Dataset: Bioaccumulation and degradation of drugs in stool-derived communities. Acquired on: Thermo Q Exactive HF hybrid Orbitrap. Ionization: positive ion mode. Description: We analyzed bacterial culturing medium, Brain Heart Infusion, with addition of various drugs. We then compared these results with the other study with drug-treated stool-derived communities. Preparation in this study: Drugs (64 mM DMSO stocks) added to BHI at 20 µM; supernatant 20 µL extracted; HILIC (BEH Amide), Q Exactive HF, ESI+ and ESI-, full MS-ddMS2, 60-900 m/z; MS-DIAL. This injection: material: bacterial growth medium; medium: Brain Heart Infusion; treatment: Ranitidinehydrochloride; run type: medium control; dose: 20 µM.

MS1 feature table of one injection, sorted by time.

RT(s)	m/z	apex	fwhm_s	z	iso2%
125	708.4294	5.8e5	3	1	-
125	172.1081	5.6e5	3	-	-
125	408.2492	3.9e5	5	-	-
125	126.0914	3.6e5	3	-	-
125	288.1012	3.4e5	3	-	-
125	273.1268	2.4e6	3	1	-
125	319.1654	1.2e6	3	1	-
125	337.2234	7.1e5	3	-	-
125	251.1389	7.0e5	4	-	-
125	143.1179	7.0e5	3	-	-
125	285.1554	5.4e5	2	-	-
125	355.1866	4.1e5	6	-	-
125	643.3813	3.8e5	2	-	-
126	176.1281	1.4e6	2	-	-
126	252.1820	1.1e6	2	-	-
126	247.1289	6.9e5	5	-	-
126	147.0765	6.5e5	2	-	-
126	218.1386	5.9e5	3	-	-
126	280.1660	3.9e5	5	-	-
126	511.2513	3.7e5	2	-	-
126	459.2634	3.6e5	9	-	-
126	132.1132	4.7e6	2	-	-
126	283.1168	4.7e6	2	2	-
126	199.1441	1.3e6	5	-	-
126	388.2919	1.2e6	4	-	-
126	159.1128	1.2e6	3	-	-
126	215.1391	1.2e6	3	-	-
126	213.0872	1.0e6	3	-	-
126	260.5881	6.3e5	1	-	-
126	226.1547	6.1e5	3	-	-
126	154.0975	5.3e5	2	-	-
126	565.2267	5.2e5	2	-	-
126	205.0970	4.2e5	3	-	-
127	241.1547	4.8e6	2	-	-
127	269.0883	4.5e6	3	1	-
127	485.3449	3.5e6	2	1	-
127	204.1232	4.0e5	2	-	-
127	407.2389	3.7e6	3	1	-
127	110.0715	3.1e6	2	-	-
127	231.1164	2.4e6	19	-	-
127	503.1998	2.2e6	2	1	-
127	564.3502	2.2e6	2	1	-
127	256.2020	1.6e6	2	-	-
127	443.2502	1.5e6	2	1	-
127	82.0536	1.3e6	2	-	-
127	576.3500	1.3e6	2	-	-
127	271.1650	1.2e6	3	-	-
127	449.2740	9.3e5	4	-	-
127	314.1791	7.7e5	4	-	-
127	261.1446	7.4e5	6	-	-
127	134.1177	6.3e5	2	-	-
127	249.1602	6.2e5	3	-	-
127	447.2602	6.0e5	8	-	-
127	150.0584	5.6e5	27	-	-
127	400.2920	5.2e5	5	-	-
127	465.2479	5.1e5	2	-	-
127	69.7058	4.6e5	4	-	-
127	238.1553	4.2e5	4	-	-
127	211.1077	4.2e5	6	-	-
127	210.1234	4.1e5	2	-	-
127	238.1915	2.8e6	2	-	-
127	297.1380	2.2e6	2	-	-
127	562.3353	1.9e6	2	1	-
127	234.1119	1.2e6	2	-	-
127	649.3322	1.2e6	4	-	-
127	282.1924	1.2e6	2	-	-
127	150.0775	1.2e6	2	-	-
127	673.3193	1.1e6	3	-	-
127	386.2760	1.1e6	5	-	-
127	431.2324	8.2e5	4	-	-
127	694.4130	8.0e5	3	1	-
127	287.1711	7.7e5	2	-	-
127	196.1162	6.9e5	6	-	-
127	138.0913	6.8e5	2	-	-
127	327.0079	5.3e5	6	-	-
127	81.0457	4.6e5	3	-	-
127	82.0522	4.3e5	5	-	-
127	217.1083	4.0e5	3	-	-
127	267.1340	3.8e5	3	-	-
128	344.1817	1.9e6	2	-	-
128	69.7046	5.9e5	4	-	-
128	544.3133	5.5e5	2	-	-
128	403.2336	4.3e5	2	-	-
128	589.3433	4.2e5	2	-	-
128	156.8352	3.4e5	3	-	-
128	140.0898	4.0e6	2	-	-
128	357.2285	3.4e6	2	1	-
128	83.0496	3.1e6	2	-	-
128	195.1606	2.7e6	2	-	-
128	169.0972	2.4e6	3	-	-
128	207.1131	1.2e6	2	-	-
128	790.4135	8.0e5	7	1	-
128	350.2073	7.6e5	3	-	-
128	67.5474	6.7e5	2	-	-
128	164.1363	6.4e5	27	-	-
128	137.0710	6.0e5	3	-	-
128	67.5485	5.1e5	2	-	-
129	304.1766	4.4e6	2	-	-
129	324.1456	3.1e6	2	-	-
129	224.1757	2.7e6	2	-	-
129	528.2488	1.5e6	2	-	-
129	273.1447	6.5e5	2	-	-
129	364.2229	4.8e5	2	-	-
129	98.0716	4.5e5	2	-	-
129	285.1556	3.9e5	3	-	-
129	512.3441	3.9e5	4	-	-
129	650.3348	3.7e5	3	-	-
129	297.1267	2.2e6	3	-	-
129	304.1656	2.2e6	2	-	-
129	183.1128	1.8e6	2	-	-
129	235.1819	1.3e6	2	-	-
129	242.1133	1.2e6	4	-	-
129	118.0977	7.6e5	2	-	-
129	754.4495	7.6e5	2	-	-
129	394.2335	4.5e5	4	-	-
129	176.0818	4.0e5	2	-	-
129	507.2089	3.8e5	5	-	-
129	604.3007	3.8e5	2	-	-
129	294.1673	1.6e6	2	-	-
129	202.1550	9.0e5	3	-	-
129	217.1546	7.1e5	3	-	-
129	214.1071	6.9e5	3	-	-
129	346.1608	6.6e5	2	-	-
129	273.2176	5.7e5	2	-	-
129	253.1185	5.2e5	5	-	-
129	484.3131	4.6e5	2	-	-
130	725.3986	3.1e6	2	1	-
130	293.1721	2.4e6	2	-	-
130	257.1008	2.0e6	2	-	-
130	76.0762	1.3e6	3	-	-
130	335.0437	1.1e6	5	-	-
130	117.1025	1.0e6	2	-	-
130	550.3347	9.6e5	2	-	-
130	513.2686	9.5e5	2	-	-
130	549.3399	9.4e5	2	-	-
130	490.1905	8.1e5	3	-	-
130	273.0746	7.8e5	4	-	-
130	673.4027	7.1e5	4	1	-
130	207.1238	7.0e5	3	-	-
130	235.1525	4.6e5	3	-	-
130	524.3445	2.9e6	3	1	-
130	235.1009	2.4e6	2	-	-
130	126.0664	1.0e6	3	-	-
130	158.0965	9.6e5	2	-	-
130	374.2761	9.0e5	3	-	-
130	81.0174	8.2e5	10	-	-
130	479.2865	8.0e5	3	-	-
130	234.1121	7.2e5	2	-	-
130	529.2427	6.0e5	2	-	-
130	732.4655	5.4e5	2	-	-
130	171.1128	5.3e5	3	-	-
130	329.2076	4.3e5	3	-	-
130	170.0812	4.3e5	4	-	-
130	546.3274	3.5e5	2	-	-
131	631.3201	3.6e6	2	1	-
131	386.1685	2.4e6	2	-	-
131	581.3663	1.8e6	2	1	-
131	173.1285	1.6e6	3	-	-
131	229.1548	1.6e6	4	-	-
131	326.1711	1.4e6	5	-	-
131	657.3967	1.3e6	2	1	-
131	433.2448	1.2e6	3	-	-
131	399.2599	1.2e6	6	1	-
131	422.2401	8.9e5	3	-	-
131	413.2757	8.1e5	5	-	-
131	289.2237	7.0e5	2	-	-
131	498.3287	6.0e5	2	-	-
131	253.1545	6.0e5	4	-	-
131	616.3817	5.4e5	2	-	-
131	435.1643	4.2e5	2	-	-
131	339.1665	4.1e5	4	-	-
131	553.2989	3.6e5	5	-	-
131	122.8198	3.4e5	2	-	-
131	276.1709	4.4e6	2	-	-
131	393.2357	3.8e6	2	-	-
131	360.1951	3.1e6	7	1	5
131	221.1034	2.9e6	2	-	-
131	638.3877	2.4e6	2	-	-
131	305.1499	1.5e6	2	-	-
131	282.1563	1.5e6	3	-	-
131	567.2422	1.4e6	2	-	-
131	225.1598	1.2e6	2	-	-
131	285.1226	1.2e6	2	-	-
131	602.3663	1.2e6	3	-	-
131	259.1655	1.1e6	2	-	-
131	315.1917	1.0e6	2	-	-
131	346.2340	9.5e5	3	-	-
131	256.1477	9.4e5	3	-	-
131	461.2430	8.3e5	3	-	-
131	241.1546	6.9e5	4	-	-
131	399.2729	6.7e5	2	-	-
131	60.5460	6.2e5	3	-	-
131	228.0689	6.0e5	2	-	-
131	436.2194	5.2e5	2	-	-
131	477.2713	5.1e5	3	-	-
131	60.5469	4.8e5	2	-	-
131	724.4016	4.7e5	2	-	-
131	314.1496	4.5e5	3	-	-
131	271.1402	4.1e5	5	-	-
131	243.1834	3.9e5	4	-	-
